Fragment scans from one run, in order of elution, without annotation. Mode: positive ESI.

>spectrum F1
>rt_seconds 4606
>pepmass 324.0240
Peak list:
(263.999 96)
(264.991 100)
(266.098 18)
(268.110 9)
(278.294 9)
(281.190 10)
(289.267 18)
(305.333 20)
(306.256 97)
(307.221 30)
END

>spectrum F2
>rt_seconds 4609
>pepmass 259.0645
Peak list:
(149.174 8)
(185.163 6)
(199.138 11)
(201.142 7)
(214.228 6)
(217.052 11)
(224.111 5)
(241.016 56)
(242.194 6)
(259.061 100)
END

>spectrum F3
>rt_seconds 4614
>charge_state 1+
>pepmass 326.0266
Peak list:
(223.978 5)
(224.979 50)
(266.006 37)
(266.990 100)
END

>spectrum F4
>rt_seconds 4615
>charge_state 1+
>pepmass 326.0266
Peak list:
(250.849 10)
(252.187 5)
(266.027 100)
(267.096 68)
(290.307 5)
(307.330 11)
(308.272 66)
(309.262 21)
(317.970 10)
END

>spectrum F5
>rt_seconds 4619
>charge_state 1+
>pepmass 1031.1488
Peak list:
(283.148 42)
(577.694 44)
(755.326 40)
(819.844 44)
(946.800 40)
(971.696 59)
(994.855 68)
(1012.484 67)
(1013.339 67)
(1014.223 100)
END

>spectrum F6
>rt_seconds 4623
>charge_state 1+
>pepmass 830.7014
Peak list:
(183.970 100)
(689.777 13)
(771.688 6)
(812.743 10)
END

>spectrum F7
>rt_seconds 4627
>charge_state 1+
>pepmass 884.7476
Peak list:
(183.965 100)
(482.426 7)
(504.530 9)
(601.620 8)
(628.501 8)
(799.657 9)
(824.774 28)
(865.980 7)
(866.842 38)
(867.757 18)
END

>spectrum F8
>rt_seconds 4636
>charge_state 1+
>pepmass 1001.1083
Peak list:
(533.481 18)
(765.526 18)
(782.916 18)
(940.806 18)
(942.478 33)
(969.349 20)
(973.021 29)
(983.093 100)
(984.256 84)
(985.275 40)
END

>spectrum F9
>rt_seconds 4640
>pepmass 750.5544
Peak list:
(164.008 5)
(184.073 25)
(292.302 5)
(359.257 12)
(361.273 44)
(364.261 21)
(387.289 100)
(390.273 9)
(392.294 5)
(707.499 9)
END

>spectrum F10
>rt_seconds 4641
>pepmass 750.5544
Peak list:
(361.330 17)
(364.249 100)
(365.250 5)
(387.208 47)
(390.276 53)
(392.365 20)
(609.597 14)
(692.859 6)
(707.551 18)
(732.514 36)
END

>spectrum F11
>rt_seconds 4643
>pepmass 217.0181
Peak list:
(129.095 9)
(135.139 8)
(147.164 9)
(155.034 100)
(157.099 61)
(157.969 20)
(173.104 84)
(181.078 9)
(199.097 80)
(200.097 8)
END

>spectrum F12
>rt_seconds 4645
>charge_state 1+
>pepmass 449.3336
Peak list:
(141.126 34)
(142.103 17)
(289.177 23)
(290.257 33)
(291.198 52)
(387.406 12)
(389.342 13)
(391.295 23)
(431.438 100)
(432.393 21)
END

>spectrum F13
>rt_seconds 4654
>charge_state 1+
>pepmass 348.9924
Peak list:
(149.035 6)
(195.071 6)
(265.321 6)
(277.281 5)
(289.224 18)
(293.108 6)
(307.180 11)
(331.266 100)
(332.240 15)
(340.288 20)
END

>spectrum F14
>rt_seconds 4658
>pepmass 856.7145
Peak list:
(183.986 100)
(599.670 4)
(796.792 5)
(797.816 18)
(838.888 5)
END

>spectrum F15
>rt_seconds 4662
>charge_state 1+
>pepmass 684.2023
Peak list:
(149.045 28)
(221.085 49)
(225.043 24)
(281.051 19)
(285.011 14)
(341.018 100)
(355.070 68)
(359.029 80)
(400.984 19)
(429.088 38)
END

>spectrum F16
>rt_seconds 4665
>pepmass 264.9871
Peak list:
(221.993 7)
(222.977 100)
(223.978 82)
(224.979 29)
(247.242 8)
(264.987 80)
END

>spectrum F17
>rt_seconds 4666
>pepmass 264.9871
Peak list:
(95.081 7)
(135.089 5)
(137.053 5)
(149.163 9)
(163.074 5)
(205.001 6)
(207.056 7)
(229.171 5)
(246.242 7)
(247.156 100)
END

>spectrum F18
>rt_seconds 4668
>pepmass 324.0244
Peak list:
(222.977 18)
(264.003 44)
(264.987 100)
(265.989 5)
END

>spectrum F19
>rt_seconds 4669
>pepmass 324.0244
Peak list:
(181.089 6)
(226.191 8)
(263.991 71)
(264.985 100)
(265.991 23)
(267.171 8)
(282.147 8)
(305.286 27)
(306.240 50)
(307.163 13)
END

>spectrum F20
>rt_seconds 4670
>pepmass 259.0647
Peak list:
(177.051 4)
(185.113 4)
(199.229 9)
(200.945 6)
(203.136 5)
(217.085 9)
(231.224 5)
(241.203 23)
(242.133 11)
(259.064 100)
END

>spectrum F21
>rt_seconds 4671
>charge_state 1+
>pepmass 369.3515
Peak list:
(135.057 42)
(189.157 33)
(203.124 45)
(243.218 82)
(257.213 46)
(259.284 53)
(287.186 100)
(308.977 37)
(351.298 62)
(352.310 46)
END

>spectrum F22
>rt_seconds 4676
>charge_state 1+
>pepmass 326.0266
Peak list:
(183.142 10)
(251.190 5)
(265.971 100)
(267.040 51)
(268.133 7)
(280.318 8)
(290.193 5)
(307.308 7)
(308.360 33)
(309.358 14)
END

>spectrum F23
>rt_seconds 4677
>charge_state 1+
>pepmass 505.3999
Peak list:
(195.091 6)
(393.409 11)
(420.214 6)
(444.774 12)
(447.130 31)
(448.406 7)
(461.334 10)
(487.424 100)
(488.457 29)
(497.113 28)
END

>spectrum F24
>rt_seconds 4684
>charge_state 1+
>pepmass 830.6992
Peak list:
(183.976 100)
(689.734 14)
(812.801 10)
END

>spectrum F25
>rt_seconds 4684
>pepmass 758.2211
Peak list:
(149.045 9)
(184.073 100)
(221.084 11)
(281.051 24)
(299.062 20)
(341.018 15)
(355.070 14)
(359.029 10)
(415.037 18)
(429.089 10)
END

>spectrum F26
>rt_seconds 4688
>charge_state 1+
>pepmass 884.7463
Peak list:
(183.950 100)
(504.451 15)
(577.584 13)
(599.737 9)
(600.607 12)
(602.663 10)
(824.704 27)
(825.736 33)
(866.734 20)
(867.773 19)
END

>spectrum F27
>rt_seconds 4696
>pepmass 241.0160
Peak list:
(109.033 5)
(169.055 4)
(180.946 89)
(181.905 100)
(183.048 19)
(195.176 9)
(199.051 7)
(205.164 15)
(223.101 49)
(224.155 9)
END

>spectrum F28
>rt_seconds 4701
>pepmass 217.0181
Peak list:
(111.123 15)
(115.085 10)
(155.060 57)
(157.120 100)
(157.919 11)
(163.092 10)
(173.115 98)
(175.209 19)
(199.086 93)
(200.203 11)
END

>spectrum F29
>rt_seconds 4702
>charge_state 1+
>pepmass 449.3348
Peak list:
(141.136 33)
(142.128 31)
(289.247 26)
(290.147 27)
(291.252 31)
(309.276 20)
(389.286 37)
(391.277 32)
(431.432 100)
(432.294 30)
END

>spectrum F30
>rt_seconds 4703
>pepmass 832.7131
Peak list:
(184.028 100)
(185.110 4)
(281.045 6)
(355.168 29)
(356.147 10)
(773.687 12)
(774.968 5)
(814.826 6)
(815.862 8)
END

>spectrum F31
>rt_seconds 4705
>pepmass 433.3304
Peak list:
(98.984 100)
(149.023 39)
(164.059 4)
(208.953 19)
(210.951 27)
END

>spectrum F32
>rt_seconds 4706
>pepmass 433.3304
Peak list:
(127.057 56)
(141.073 40)
(149.033 26)
(275.218 54)
(289.037 75)
(293.235 26)
(320.870 100)
(322.994 56)
(415.352 79)
(416.312 24)
END

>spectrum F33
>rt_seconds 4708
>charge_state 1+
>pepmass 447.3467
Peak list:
(85.057 21)
(99.056 18)
(141.055 77)
(148.970 6)
(289.114 100)
(307.167 31)
(429.496 4)
END

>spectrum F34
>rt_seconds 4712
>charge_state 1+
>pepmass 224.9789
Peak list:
(151.084 8)
(161.145 9)
(164.941 14)
(166.022 9)
(179.095 33)
(182.113 12)
(184.011 10)
(197.082 9)
(207.097 100)
(208.074 14)
END

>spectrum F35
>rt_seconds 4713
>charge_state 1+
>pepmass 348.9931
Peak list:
(245.236 6)
(289.192 27)
(291.112 18)
(303.288 7)
(307.174 11)
(308.131 9)
(313.356 6)
(331.286 100)
(332.311 9)
(340.834 6)
END

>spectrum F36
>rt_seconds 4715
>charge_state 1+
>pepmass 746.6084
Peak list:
(184.011 100)
(386.350 6)
(605.638 96)
(606.615 5)
(703.573 48)
(704.643 12)
(728.779 11)
(729.638 6)
END

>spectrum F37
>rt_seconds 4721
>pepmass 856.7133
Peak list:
(183.953 100)
(600.575 7)
(769.622 4)
(796.837 5)
(797.668 30)
(798.669 5)
(838.796 8)
END

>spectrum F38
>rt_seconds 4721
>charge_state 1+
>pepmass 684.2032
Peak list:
(149.045 47)
(221.084 54)
(225.043 34)
(266.999 17)
(281.051 26)
(285.009 39)
(341.018 100)
(355.071 22)
(359.028 76)
(400.985 25)
END

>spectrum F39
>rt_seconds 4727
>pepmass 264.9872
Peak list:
(221.993 7)
(222.977 100)
(223.978 75)
(224.979 26)
(247.242 6)
(264.987 77)
END

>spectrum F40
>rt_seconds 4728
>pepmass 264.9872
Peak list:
(95.093 7)
(109.115 7)
(123.007 7)
(137.086 6)
(149.148 7)
(151.085 7)
(165.138 7)
(177.098 7)
(207.076 6)
(247.181 100)
END

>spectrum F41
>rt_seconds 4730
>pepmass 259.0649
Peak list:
(134.958 12)
(157.082 13)
(175.149 31)
(199.152 57)
(215.191 23)
(216.171 17)
(217.100 38)
(236.139 17)
(241.177 100)
(242.187 27)
END

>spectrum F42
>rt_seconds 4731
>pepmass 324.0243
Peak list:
(123.106 6)
(264.000 77)
(265.049 100)
(266.014 33)
(267.070 7)
(278.322 7)
(283.206 9)
(305.307 32)
(306.250 67)
(307.324 34)
END

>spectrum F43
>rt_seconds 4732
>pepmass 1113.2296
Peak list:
(685.611 22)
(860.721 22)
(881.932 32)
(1028.422 55)
(1052.838 35)
(1053.758 28)
(1054.794 28)
(1075.212 28)
(1095.117 98)
(1096.086 100)
END

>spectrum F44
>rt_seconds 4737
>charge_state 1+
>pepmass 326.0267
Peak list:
(265.100 5)
(266.023 100)
(267.009 69)
(268.157 8)
(269.206 5)
(284.173 6)
(291.276 7)
(307.253 6)
(308.232 43)
(309.166 18)
END

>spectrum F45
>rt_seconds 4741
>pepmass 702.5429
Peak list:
(339.269 25)
(364.233 100)
(684.494 20)
(685.489 8)
END

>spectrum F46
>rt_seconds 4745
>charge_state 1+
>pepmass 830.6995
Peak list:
(183.960 100)
(689.800 13)
(771.634 9)
(812.816 6)
END

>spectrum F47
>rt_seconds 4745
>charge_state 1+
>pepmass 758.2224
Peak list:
(149.045 15)
(184.074 100)
(221.084 13)
(225.043 7)
(281.051 26)
(299.062 18)
(341.018 18)
(355.070 10)
(359.029 14)
(415.037 14)
END

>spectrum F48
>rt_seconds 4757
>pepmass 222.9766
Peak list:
(95.103 9)
(111.054 7)
(149.134 15)
(163.071 22)
(177.115 10)
(181.151 10)
(182.003 35)
(195.119 28)
(205.141 100)
(206.177 18)
END

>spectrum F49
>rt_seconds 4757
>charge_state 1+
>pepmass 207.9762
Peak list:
(98.097 1)
(124.029 1)
(125.970 1)
(148.113 1)
(160.160 1)
(166.087 2)
(168.965 1)
(184.150 1)
(190.124 1)
(207.976 100)
END

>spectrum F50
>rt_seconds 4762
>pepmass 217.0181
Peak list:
(59.048 19)
(129.075 9)
(154.978 55)
(156.947 66)
(157.907 28)
(159.081 19)
(173.049 70)
(175.113 26)
(182.070 12)
(199.036 100)
END

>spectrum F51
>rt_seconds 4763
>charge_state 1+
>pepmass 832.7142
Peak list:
(183.947 100)
(281.018 6)
(355.139 32)
(356.051 7)
(429.077 4)
(691.787 4)
(773.600 8)
(814.784 6)
(815.825 9)
END

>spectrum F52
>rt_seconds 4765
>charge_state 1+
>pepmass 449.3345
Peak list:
(141.171 32)
(142.110 32)
(290.211 30)
(291.216 33)
(309.328 16)
(389.271 50)
(391.351 36)
(406.816 10)
(431.415 100)
(432.350 29)
END

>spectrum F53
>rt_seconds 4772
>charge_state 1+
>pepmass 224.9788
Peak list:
(151.182 10)
(165.090 10)
(168.077 17)
(179.116 20)
(182.210 7)
(183.141 23)
(183.986 17)
(189.184 21)
(207.219 100)
(208.183 8)
END

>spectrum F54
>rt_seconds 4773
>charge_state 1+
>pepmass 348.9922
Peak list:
(139.058 10)
(245.205 10)
(267.043 12)
(277.234 10)
(289.137 12)
(291.206 27)
(313.219 13)
(331.277 100)
(332.274 23)
(347.172 11)
END

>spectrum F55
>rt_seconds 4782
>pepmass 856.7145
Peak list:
(183.978 100)
(599.460 4)
(600.602 15)
(796.683 6)
(797.670 32)
(838.720 7)
END

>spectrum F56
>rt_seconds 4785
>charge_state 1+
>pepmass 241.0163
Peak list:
(181.007 100)
(181.990 98)
(183.143 11)
(195.203 9)
(199.106 6)
(205.199 10)
(223.150 51)
(224.148 8)
END

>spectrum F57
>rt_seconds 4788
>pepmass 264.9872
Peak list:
(221.993 6)
(222.977 100)
(223.978 74)
(224.979 24)
(247.243 6)
(264.987 79)
END

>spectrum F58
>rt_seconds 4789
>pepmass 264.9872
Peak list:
(123.097 4)
(135.073 5)
(137.014 6)
(149.134 6)
(163.210 6)
(205.039 6)
(207.069 7)
(223.134 6)
(247.240 100)
(248.210 5)
END

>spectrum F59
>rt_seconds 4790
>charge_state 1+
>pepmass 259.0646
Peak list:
(146.953 34)
(185.087 10)
(198.999 17)
(200.193 17)
(203.206 22)
(214.986 13)
(217.023 42)
(231.096 12)
(241.239 100)
(242.241 17)
END

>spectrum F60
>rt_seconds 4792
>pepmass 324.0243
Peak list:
(179.905 7)
(236.228 12)
(251.254 6)
(263.954 100)
(264.975 97)
(266.050 25)
(289.298 7)
(305.272 13)
(306.213 85)
(307.361 21)
END

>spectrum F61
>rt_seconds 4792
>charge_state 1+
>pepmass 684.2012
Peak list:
(149.045 29)
(221.085 43)
(225.044 25)
(281.050 16)
(285.010 18)
(341.018 100)
(355.070 56)
(359.029 61)
(400.986 16)
(429.089 34)
END

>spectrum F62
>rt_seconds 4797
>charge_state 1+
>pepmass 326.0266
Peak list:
(251.096 5)
(265.036 5)
(265.987 100)
(266.999 55)
(290.309 9)
(291.212 9)
(307.343 14)
(308.199 23)
(309.211 14)
END

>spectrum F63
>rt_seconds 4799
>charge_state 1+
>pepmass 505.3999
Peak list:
(417.413 17)
(431.406 8)
(443.404 14)
(445.272 20)
(446.225 31)
(447.364 39)
(477.501 12)
(487.459 100)
(488.513 35)
(497.105 43)
END

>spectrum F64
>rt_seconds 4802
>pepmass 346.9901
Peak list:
(105.026 15)
(187.018 12)
(259.259 19)
(269.117 12)
(277.203 19)
(287.078 59)
(291.219 16)
(305.138 40)
(329.318 100)
(330.126 25)
END

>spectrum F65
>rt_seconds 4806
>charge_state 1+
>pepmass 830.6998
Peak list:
(183.983 100)
(689.785 12)
(770.691 5)
(771.606 6)
(812.822 10)
END

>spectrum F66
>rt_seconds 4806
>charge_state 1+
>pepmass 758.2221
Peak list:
(149.045 19)
(184.073 100)
(221.084 15)
(225.043 7)
(281.051 30)
(299.062 23)
(341.018 22)
(355.070 11)
(359.029 17)
(415.037 15)
END

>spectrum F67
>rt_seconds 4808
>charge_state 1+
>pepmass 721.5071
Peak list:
(184.007 98)
(597.597 35)
(647.776 39)
(661.274 59)
(662.252 30)
(663.497 51)
(685.246 43)
(702.560 42)
(703.560 100)
(704.835 46)
END

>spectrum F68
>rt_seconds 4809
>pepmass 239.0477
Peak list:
(116.968 26)
(117.971 11)
(138.001 65)
(156.011 8)
(162.001 30)
(179.027 100)
(180.995 43)
(182.154 14)
(196.040 33)
(197.041 77)
END

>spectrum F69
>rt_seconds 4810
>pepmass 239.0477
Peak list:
(133.098 8)
(178.988 100)
(181.100 6)
(182.223 10)
(193.175 6)
(196.067 20)
(197.040 62)
(211.193 4)
(221.246 47)
(222.214 11)
END

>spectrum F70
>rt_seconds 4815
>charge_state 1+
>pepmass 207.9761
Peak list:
(97.918 1)
(148.113 1)
(159.082 1)
(166.035 1)
(166.087 3)
(190.156 1)
(207.976 100)
END

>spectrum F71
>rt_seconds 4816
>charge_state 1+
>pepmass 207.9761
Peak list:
(116.105 27)
(138.900 28)
(151.012 12)
(164.025 20)
(165.060 22)
(166.150 81)
(179.137 21)
(180.152 25)
(190.084 100)
(191.225 29)
END

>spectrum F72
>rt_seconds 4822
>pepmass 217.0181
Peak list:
(59.078 28)
(111.045 11)
(114.991 11)
(155.101 85)
(157.028 88)
(157.972 19)
(159.063 12)
(173.075 100)
(174.982 13)
(199.164 85)
END

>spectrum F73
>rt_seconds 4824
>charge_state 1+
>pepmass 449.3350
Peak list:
(140.969 25)
(142.019 30)
(290.136 28)
(291.174 33)
(309.236 16)
(389.219 26)
(390.262 14)
(391.108 22)
(431.342 100)
(432.352 21)
END

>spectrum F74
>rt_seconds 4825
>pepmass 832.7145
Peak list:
(183.979 100)
(280.914 10)
(355.099 38)
(356.163 5)
(503.112 5)
(772.392 4)
(773.300 8)
(774.309 5)
(814.755 13)
(815.568 6)
END

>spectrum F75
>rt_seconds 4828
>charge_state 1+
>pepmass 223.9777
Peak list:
(110.083 32)
(116.026 23)
(126.070 17)
(148.024 44)
(151.050 16)
(163.850 100)
(165.071 17)
(182.996 21)
(206.129 50)
(207.125 43)
END

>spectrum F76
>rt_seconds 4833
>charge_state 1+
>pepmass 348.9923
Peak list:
(177.038 10)
(222.795 10)
(247.104 9)
(289.170 24)
(291.141 14)
(303.274 17)
(307.138 12)
(313.181 13)
(331.246 100)
(332.261 10)
END

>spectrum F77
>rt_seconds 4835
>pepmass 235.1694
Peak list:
(139.046 6)
(151.132 5)
(175.083 13)
(179.103 22)
(189.082 6)
(192.966 100)
(193.988 6)
(207.242 7)
(217.187 44)
(218.059 6)
END

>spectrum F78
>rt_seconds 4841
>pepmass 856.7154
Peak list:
(184.036 100)
(600.665 7)
(715.743 4)
(771.570 5)
(796.670 13)
(797.784 40)
(798.798 5)
(838.868 7)
END

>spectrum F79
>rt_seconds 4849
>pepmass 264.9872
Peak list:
(221.993 6)
(222.977 100)
(223.978 75)
(224.979 26)
(247.242 7)
(264.987 80)
END

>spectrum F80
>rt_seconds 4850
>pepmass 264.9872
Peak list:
(81.102 7)
(97.099 6)
(108.999 6)
(149.026 10)
(151.193 7)
(163.179 9)
(177.123 8)
(205.041 11)
(223.230 7)
(247.243 100)
END

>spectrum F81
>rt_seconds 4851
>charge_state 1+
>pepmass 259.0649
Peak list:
(147.044 25)
(159.160 13)
(165.213 14)
(199.136 57)
(201.092 40)
(203.064 43)
(217.065 100)
(231.269 13)
(241.260 34)
(242.159 84)
END

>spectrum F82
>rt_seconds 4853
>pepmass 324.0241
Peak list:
(180.144 18)
(181.036 8)
(264.101 100)
(265.020 94)
(266.165 22)
(268.199 7)
(288.220 7)
(289.358 9)
(306.247 89)
(307.288 27)
END

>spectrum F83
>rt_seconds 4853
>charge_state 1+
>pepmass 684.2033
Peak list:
(149.045 27)
(221.085 50)
(225.043 26)
(239.095 15)
(281.052 20)
(285.010 20)
(341.018 100)
(355.070 66)
(359.029 73)
(429.089 38)
END

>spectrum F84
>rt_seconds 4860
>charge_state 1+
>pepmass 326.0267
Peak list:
(251.110 8)
(265.947 100)
(266.995 49)
(268.162 4)
(298.204 4)
(308.242 50)
(309.128 13)
END

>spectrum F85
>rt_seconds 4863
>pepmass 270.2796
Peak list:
(188.070 26)
(189.131 25)
(197.253 30)
(211.046 27)
(228.225 40)
(229.094 26)
(234.231 50)
(235.158 31)
(252.244 100)
(253.180 95)
END

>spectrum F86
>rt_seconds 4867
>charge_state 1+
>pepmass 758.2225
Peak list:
(149.045 19)
(184.074 100)
(221.085 17)
(225.043 10)
(281.051 35)
(299.063 24)
(341.018 23)
(355.070 14)
(359.029 15)
(415.037 15)
END

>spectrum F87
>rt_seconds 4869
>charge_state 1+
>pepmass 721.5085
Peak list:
(184.087 70)
(597.627 18)
(637.295 19)
(639.725 20)
(661.581 100)
(663.534 39)
(679.558 40)
(703.154 30)
(703.861 96)
(704.691 40)
END

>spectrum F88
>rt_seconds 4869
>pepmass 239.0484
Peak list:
(116.968 25)
(117.971 8)
(138.001 58)
(162.001 26)
(179.027 100)
(180.995 43)
(182.154 12)
(196.040 30)
(197.041 72)
(222.186 7)
END

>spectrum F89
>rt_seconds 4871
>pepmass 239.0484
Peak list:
(133.062 9)
(178.189 5)
(178.975 100)
(181.072 7)
(182.149 11)
(195.113 4)
(196.029 17)
(197.072 49)
(221.187 40)
(222.127 13)
END

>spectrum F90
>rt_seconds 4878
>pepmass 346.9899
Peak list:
(231.090 17)
(261.233 10)
(262.025 9)
(287.201 20)
(288.786 35)
(301.151 17)
(305.139 12)
(311.234 14)
(329.254 100)
(345.173 16)
END

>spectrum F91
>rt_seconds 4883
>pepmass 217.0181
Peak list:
(111.032 18)
(128.957 18)
(155.027 65)
(157.126 98)
(158.956 12)
(161.149 15)
(173.119 83)
(175.133 16)
(189.109 17)
(199.031 100)
END

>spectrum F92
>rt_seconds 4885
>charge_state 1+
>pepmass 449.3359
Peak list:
(141.067 32)
(142.094 16)
(289.147 16)
(290.172 21)
(291.147 34)
(309.244 15)
(389.271 25)
(390.279 21)
(431.423 100)
(432.366 25)
END

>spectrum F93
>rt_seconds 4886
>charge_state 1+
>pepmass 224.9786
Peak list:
(161.139 9)
(165.126 15)
(166.170 8)
(179.180 18)
(182.231 20)
(183.146 30)
(183.970 21)
(197.252 15)
(207.133 100)
(208.178 31)
END

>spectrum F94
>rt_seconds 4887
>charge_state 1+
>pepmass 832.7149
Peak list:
(183.962 100)
(280.984 8)
(355.046 37)
(356.166 4)
(429.196 4)
(503.179 10)
(773.738 9)
(814.737 9)
(815.587 7)
END

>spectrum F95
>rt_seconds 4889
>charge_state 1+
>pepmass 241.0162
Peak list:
(167.120 5)
(180.945 100)
(181.921 74)
(183.001 13)
(195.129 8)
(199.204 11)
(205.179 5)
(213.195 5)
(223.129 59)
(223.920 6)
END

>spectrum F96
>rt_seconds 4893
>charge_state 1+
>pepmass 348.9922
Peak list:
(247.265 9)
(266.998 38)
(271.225 12)
(273.064 11)
(289.285 31)
(291.131 30)
(307.134 20)
(310.119 9)
(331.369 100)
(332.328 18)
END

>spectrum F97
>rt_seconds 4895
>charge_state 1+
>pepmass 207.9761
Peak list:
(108.947 1)
(132.160 1)
(151.123 1)
(166.086 3)
(190.123 3)
(191.117 1)
(207.976 100)
END

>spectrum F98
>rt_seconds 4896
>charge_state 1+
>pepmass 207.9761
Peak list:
(96.943 12)
(124.141 17)
(148.040 14)
(149.971 11)
(151.180 21)
(165.056 15)
(166.047 33)
(180.163 100)
(190.142 85)
(191.089 52)
END

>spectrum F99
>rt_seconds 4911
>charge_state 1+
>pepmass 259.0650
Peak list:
(156.947 29)
(175.119 28)
(199.102 53)
(200.208 46)
(201.185 24)
(202.942 19)
(215.144 19)
(217.079 100)
(241.158 48)
(242.193 90)
END

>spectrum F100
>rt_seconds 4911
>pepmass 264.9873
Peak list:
(221.993 5)
(222.977 100)
(223.978 72)
(224.979 24)
(247.243 6)
(264.987 81)
END

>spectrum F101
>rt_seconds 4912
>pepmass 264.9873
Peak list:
(123.062 8)
(135.111 8)
(137.158 8)
(149.131 6)
(151.162 7)
(177.069 5)
(206.998 6)
(219.212 6)
(246.255 5)
(247.245 100)
END

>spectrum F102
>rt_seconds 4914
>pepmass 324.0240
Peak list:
(180.030 7)
(180.985 8)
(251.148 8)
(261.236 11)
(264.035 94)
(265.039 100)
(266.045 27)
(305.338 20)
(306.215 55)
(307.284 28)
END

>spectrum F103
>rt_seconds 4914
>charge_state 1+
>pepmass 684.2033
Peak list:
(149.045 27)
(221.085 45)
(225.043 28)
(281.051 18)
(285.011 19)
(341.018 100)
(355.070 61)
(359.029 75)
(400.985 15)
(429.090 44)
END

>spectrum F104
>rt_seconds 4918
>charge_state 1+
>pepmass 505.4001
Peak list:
(363.321 10)
(405.242 8)
(423.086 9)
(429.408 16)
(445.084 27)
(446.369 15)
(487.520 100)
(488.589 13)
(489.353 11)
(497.023 46)
END

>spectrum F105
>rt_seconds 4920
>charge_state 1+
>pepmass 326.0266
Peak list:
(252.146 4)
(266.098 100)
(266.977 45)
(268.142 9)
(284.061 4)
(291.310 5)
(308.215 36)
(309.226 9)
END

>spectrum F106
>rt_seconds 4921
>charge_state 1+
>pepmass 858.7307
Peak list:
(183.999 100)
(841.134 6)
END

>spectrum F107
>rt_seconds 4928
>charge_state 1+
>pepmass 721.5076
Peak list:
(183.967 59)
(597.635 18)
(648.822 17)
(661.511 66)
(662.375 16)
(677.475 17)
(685.232 16)
(703.617 100)
(704.661 36)
(712.680 17)
END

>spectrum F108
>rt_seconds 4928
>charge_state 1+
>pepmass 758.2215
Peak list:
(149.045 21)
(184.073 100)
(221.084 17)
(225.043 8)
(281.051 41)
(299.062 25)
(341.018 23)
(355.070 18)
(359.029 19)
(415.037 20)
END

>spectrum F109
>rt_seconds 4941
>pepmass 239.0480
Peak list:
(133.034 7)
(177.127 6)
(179.016 100)
(180.034 7)
(181.159 5)
(193.132 7)
(195.075 4)
(196.053 20)
(197.026 49)
(221.161 44)
END

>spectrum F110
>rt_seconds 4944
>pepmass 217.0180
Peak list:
(111.075 15)
(115.042 13)
(130.005 9)
(147.077 9)
(155.065 61)
(157.036 63)
(158.034 12)
(173.059 59)
(175.111 19)
(199.171 100)
END

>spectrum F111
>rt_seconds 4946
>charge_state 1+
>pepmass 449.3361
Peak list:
(85.064 15)
(142.107 27)
(290.266 30)
(291.146 30)
(309.235 21)
(389.282 25)
(390.206 16)
(391.223 29)
(431.296 100)
(432.386 41)
END

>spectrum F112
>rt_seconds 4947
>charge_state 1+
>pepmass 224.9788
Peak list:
(124.071 7)
(164.050 8)
(165.137 11)
(179.071 27)
(181.164 8)
(183.121 17)
(184.020 23)
(189.125 16)
(207.174 100)
(208.188 18)
END

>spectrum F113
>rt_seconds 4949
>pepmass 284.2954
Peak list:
(203.157 4)
(224.158 6)
(225.187 6)
(226.138 3)
(227.176 5)
(242.050 5)
(256.317 3)
(266.262 15)
(267.262 52)
(284.292 100)
END

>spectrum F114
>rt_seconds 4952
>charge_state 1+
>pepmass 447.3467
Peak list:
(85.031 23)
(99.034 18)
(141.000 74)
(148.921 7)
(289.070 100)
(307.147 32)
(429.352 5)
(431.091 4)
END

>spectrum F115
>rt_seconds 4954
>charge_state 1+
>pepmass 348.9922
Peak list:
(123.059 11)
(195.168 12)
(203.099 9)
(267.007 14)
(289.108 30)
(290.047 14)
(307.040 13)
(313.264 14)
(331.321 100)
(332.376 16)
END

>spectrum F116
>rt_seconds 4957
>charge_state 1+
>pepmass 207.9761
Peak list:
(107.951 1)
(116.054 1)
(148.113 1)
(151.842 1)
(166.087 4)
(177.785 1)
(186.974 1)
(190.122 2)
(190.158 1)
(207.976 100)
END

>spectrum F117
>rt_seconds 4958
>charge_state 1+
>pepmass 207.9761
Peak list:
(116.020 55)
(123.107 35)
(137.974 27)
(165.043 30)
(166.066 27)
(166.958 38)
(180.190 53)
(180.835 26)
(190.200 100)
(191.115 55)
END

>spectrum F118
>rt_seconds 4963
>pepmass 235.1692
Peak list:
(179.058 11)
(189.105 10)
(191.184 4)
(192.981 100)
(193.859 7)
(207.168 11)
(217.130 61)
END

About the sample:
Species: Homo sapiens
Mass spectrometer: LTQ Orbitrap Velos
Material: Calu-3 2B4 cells
Time: 12 hours
Treatment: icMERS-CoV infection
Method: lipidomics, positive mode
Study: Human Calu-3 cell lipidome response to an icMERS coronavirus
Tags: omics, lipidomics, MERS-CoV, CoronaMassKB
